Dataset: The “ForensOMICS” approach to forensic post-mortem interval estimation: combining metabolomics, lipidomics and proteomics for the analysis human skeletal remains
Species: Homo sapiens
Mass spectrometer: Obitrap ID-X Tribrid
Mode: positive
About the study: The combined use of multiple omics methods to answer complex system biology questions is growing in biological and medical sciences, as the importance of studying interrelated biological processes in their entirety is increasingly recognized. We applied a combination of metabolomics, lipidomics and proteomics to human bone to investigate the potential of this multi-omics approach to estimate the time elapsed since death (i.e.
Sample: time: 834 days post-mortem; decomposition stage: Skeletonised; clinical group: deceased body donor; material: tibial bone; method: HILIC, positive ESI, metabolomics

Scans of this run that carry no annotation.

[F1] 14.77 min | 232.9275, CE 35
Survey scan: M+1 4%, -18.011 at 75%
64.168 (23), 66.811 (21), 68.599 (23), 120.575 (23), 121.411 (25), 145.850 (28), 157.472 (23), 162.642 (22), 173.458 (100), 180.179 (21), 188.961 (22)

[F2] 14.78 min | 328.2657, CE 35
59.979 (14), 72.977 (15), 75.026 (36), 83.048 (18), 93.036 (66), 98.984 (100), 105.920 (16), 117.073 (41), 120.028 (15), 141.910 (15), 188.063 (17), 255.122 (14), 266.133 (15)

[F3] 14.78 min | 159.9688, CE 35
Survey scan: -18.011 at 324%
50.695 (51), 72.500 (61), 75.026 (70), 76.139 (53), 78.820 (63), 92.052 (94), 93.036 (100)

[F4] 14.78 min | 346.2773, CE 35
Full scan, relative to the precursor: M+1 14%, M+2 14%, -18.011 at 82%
62.927 (9), 75.026 (54), 93.036 (93), 117.072 (46), 229.952 (10), 259.306 (10), 289.307 (12), 304.229 (100), 322.234 (9)

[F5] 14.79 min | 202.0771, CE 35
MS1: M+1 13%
52.091 (4), 64.554 (3), 64.565 (3), 81.383 (4), 93.326 (3), 97.396 (3), 132.936 (3), 159.779 (3), 173.458 (11), 202.077 (100)

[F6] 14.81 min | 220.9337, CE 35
90.976 (100), 116.988 (30), 171.860 (33), 172.128 (29), 181.865 (30), 183.157 (28)

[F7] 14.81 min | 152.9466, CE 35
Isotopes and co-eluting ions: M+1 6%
53.001 (51), 83.060 (66), 88.990 (77), 102.021 (97), 129.957 (74), 130.016 (100)

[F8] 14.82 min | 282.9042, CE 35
87.054 (37), 89.059 (100), 114.055 (42), 114.961 (45), 128.922 (40), 133.085 (66), 149.096 (43), 173.222 (39), 206.988 (44), 223.939 (37), 253.279 (50)

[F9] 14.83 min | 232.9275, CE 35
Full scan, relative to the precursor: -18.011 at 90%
54.023 (21), 60.536 (22), 61.603 (20), 84.649 (21), 90.258 (23), 95.768 (29), 101.411 (21), 151.673 (22), 157.349 (27), 170.975 (26), 173.462 (100)

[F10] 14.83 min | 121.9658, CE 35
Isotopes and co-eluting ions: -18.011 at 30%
58.047 (52), 80.049 (77), 93.057 (86), 94.065 (100), 107.061 (50)

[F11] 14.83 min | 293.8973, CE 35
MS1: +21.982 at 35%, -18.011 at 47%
101.059 (96), 160.179 (94), 161.961 (100), 250.120 (82)

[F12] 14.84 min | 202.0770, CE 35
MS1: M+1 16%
146.071 (3), 170.853 (3), 202.077 (100)

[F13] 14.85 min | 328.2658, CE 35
75.026 (33), 89.059 (15), 93.036 (50), 98.984 (100), 117.072 (30), 127.865 (11), 165.970 (13), 195.149 (10), 266.745 (12), 290.121 (15)

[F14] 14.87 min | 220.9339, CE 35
63.053 (26), 85.003 (24), 90.976 (100), 99.026 (24), 174.937 (29)

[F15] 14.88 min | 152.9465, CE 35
96.995 (52), 102.021 (94), 107.000 (100), 108.044 (64), 116.925 (64)

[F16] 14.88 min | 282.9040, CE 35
61.903 (44), 89.059 (100), 113.111 (53), 114.961 (81), 133.086 (78), 241.733 (61)

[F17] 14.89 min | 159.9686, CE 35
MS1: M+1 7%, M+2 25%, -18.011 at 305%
68.072 (38), 75.026 (47), 80.877 (38), 92.052 (80), 92.964 (38), 93.036 (100), 126.914 (40), 139.872 (37), 147.107 (43), 157.113 (38)

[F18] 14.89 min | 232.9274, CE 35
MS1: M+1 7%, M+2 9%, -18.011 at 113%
58.281 (37), 63.815 (39), 64.553 (35), 80.641 (33), 82.018 (36), 87.874 (36), 90.236 (35), 116.680 (34), 145.719 (33), 147.342 (40), 147.351 (76), 147.360 (74), 147.370 (57), 147.378 (43), 160.469 (49), 173.460 (100), 177.005 (34)

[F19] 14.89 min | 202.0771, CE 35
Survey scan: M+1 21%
55.054 (4), 115.933 (3), 202.077 (100)

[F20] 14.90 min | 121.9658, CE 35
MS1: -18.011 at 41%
62.929 (62), 63.094 (46), 94.065 (100), 95.889 (45)

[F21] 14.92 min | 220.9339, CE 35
54.041 (32), 90.976 (100), 138.113 (34), 140.003 (33), 163.971 (34)

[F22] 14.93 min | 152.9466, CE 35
102.021 (100), 107.001 (59), 108.044 (61), 130.016 (90)

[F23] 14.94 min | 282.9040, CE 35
89.059 (100), 91.092 (44), 98.136 (48), 109.101 (48), 126.151 (46)

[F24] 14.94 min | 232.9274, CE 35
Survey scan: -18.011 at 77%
53.984 (64), 81.774 (67), 99.165 (58), 118.249 (58), 121.717 (56), 173.456 (86), 173.463 (100), 218.220 (67)

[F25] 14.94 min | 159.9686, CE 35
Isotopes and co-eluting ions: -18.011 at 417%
60.832 (46), 69.568 (44), 81.276 (54), 92.052 (97), 92.228 (44), 93.036 (100), 129.153 (45)

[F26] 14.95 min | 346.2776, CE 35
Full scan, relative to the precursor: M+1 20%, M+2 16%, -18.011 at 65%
69.930 (11), 75.026 (50), 93.036 (100), 117.072 (43), 130.002 (11), 156.807 (14), 268.090 (11), 286.107 (12), 286.218 (21), 304.229 (86)

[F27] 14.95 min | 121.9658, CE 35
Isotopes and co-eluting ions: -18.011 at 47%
62.929 (67), 62.973 (54), 62.975 (66), 65.057 (57), 80.049 (100), 84.002 (54), 86.878 (55), 93.057 (99), 94.065 (76), 95.995 (53), 121.966 (68)

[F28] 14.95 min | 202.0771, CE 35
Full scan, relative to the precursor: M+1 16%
57.943 (4), 73.072 (3), 90.056 (3), 163.903 (4), 202.077 (100)

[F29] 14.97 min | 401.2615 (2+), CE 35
89.059 (26), 95.097 (25), 99.305 (24), 109.286 (27), 122.329 (34), 122.836 (33), 123.098 (29), 136.584 (36), 142.561 (35), 147.320 (35), 147.336 (56), 147.345 (52), 147.355 (67), 147.364 (53), 147.373 (57), 165.229 (38), 173.460 (100), 181.816 (37), 189.502 (38), 205.300 (38), 260.561 (40), 293.657 (40), 413.483 (46), 540.936 (43), 612.748 (44), 617.163 (44), 666.857 (47), 769.228 (48)

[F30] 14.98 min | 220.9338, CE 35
83.972 (35), 90.976 (100), 102.756 (27), 103.787 (29), 104.749 (26), 136.229 (32), 147.343 (40), 147.352 (55), 147.361 (50), 147.370 (32), 151.524 (32), 173.461 (61), 182.749 (30)

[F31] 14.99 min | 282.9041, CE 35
60.383 (28), 68.783 (25), 73.601 (29), 74.442 (33), 79.315 (26), 89.059 (100), 90.604 (28), 93.376 (30), 111.287 (24), 119.616 (26), 139.534 (28), 155.233 (27), 173.458 (69), 175.253 (31), 276.813 (28)

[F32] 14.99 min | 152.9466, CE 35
71.918 (64), 80.049 (73), 102.021 (88), 107.001 (94), 108.044 (99), 114.975 (65), 120.032 (65), 123.027 (60), 130.016 (100), 130.134 (60)

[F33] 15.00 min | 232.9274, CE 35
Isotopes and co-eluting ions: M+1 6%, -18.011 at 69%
58.202 (23), 59.439 (25), 69.203 (20), 94.676 (22), 109.999 (20), 141.734 (24), 146.577 (21), 146.909 (21), 152.689 (18), 173.457 (100), 211.726 (24)
